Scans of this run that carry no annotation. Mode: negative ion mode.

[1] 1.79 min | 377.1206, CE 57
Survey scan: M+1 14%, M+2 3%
51.2585:12 64.0921:10 76.1180:12 93.3289:12 118.4533:11 133.0500:100 146.6181:9

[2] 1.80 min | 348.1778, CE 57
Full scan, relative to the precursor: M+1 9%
62.8719:28 64.3409:33 73.2033:30 82.1712:27 84.6667:28 93.0390:30 98.3077:31 199.0720:100 295.9706:30 297.6221:31

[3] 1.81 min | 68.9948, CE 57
51.8098:8 52.1967:8 68.9948:100

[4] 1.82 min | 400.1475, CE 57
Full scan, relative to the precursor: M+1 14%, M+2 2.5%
133.0500:100 188.1056:61 213.5174:63 371.6584:55

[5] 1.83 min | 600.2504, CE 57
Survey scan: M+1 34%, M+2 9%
54.3608:51 59.9269:57 121.5461:63 134.7912:60 173.5512:53 206.7430:56 233.5677:54 302.5626:100 366.6126:54 600.2505:99

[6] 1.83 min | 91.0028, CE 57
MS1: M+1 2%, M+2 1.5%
74.5425:97 78.4601:100

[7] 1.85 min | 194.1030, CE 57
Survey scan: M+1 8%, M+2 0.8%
57.9445:91 58.1267:97 60.8825:88 77.5290:100 112.8119:85 118.4635:86

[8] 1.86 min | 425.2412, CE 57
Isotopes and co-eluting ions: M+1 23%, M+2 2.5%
81.9121:23 88.0882:16 125.8998:18 213.1235:28 276.2056:21 309.3688:25 341.9514:18 425.2405:100

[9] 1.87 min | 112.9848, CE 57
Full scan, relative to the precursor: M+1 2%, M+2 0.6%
68.9948:100 112.9848:4

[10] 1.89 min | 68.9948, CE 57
66.6875:5 68.9948:100

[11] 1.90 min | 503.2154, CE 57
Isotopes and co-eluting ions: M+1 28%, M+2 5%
51.4607:19 61.6715:19 74.5753:20 87.4542:19 100.3465:20 112.5328:19 127.0506:28 188.3535:19 275.1033:100 377.0621:19

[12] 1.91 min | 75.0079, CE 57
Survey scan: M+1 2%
72.9922:6 75.0079:100

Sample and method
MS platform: Thermo Q Exactive HF hybrid Orbitrap
Preparation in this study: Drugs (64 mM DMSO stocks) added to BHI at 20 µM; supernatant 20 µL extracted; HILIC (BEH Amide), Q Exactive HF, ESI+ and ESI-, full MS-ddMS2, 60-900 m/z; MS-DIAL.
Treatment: Trihexyphenidylhydrochloride
Dose: 20 µM
Material: bacterial growth medium
Run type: medium control
Medium: Brain Heart Infusion
Title: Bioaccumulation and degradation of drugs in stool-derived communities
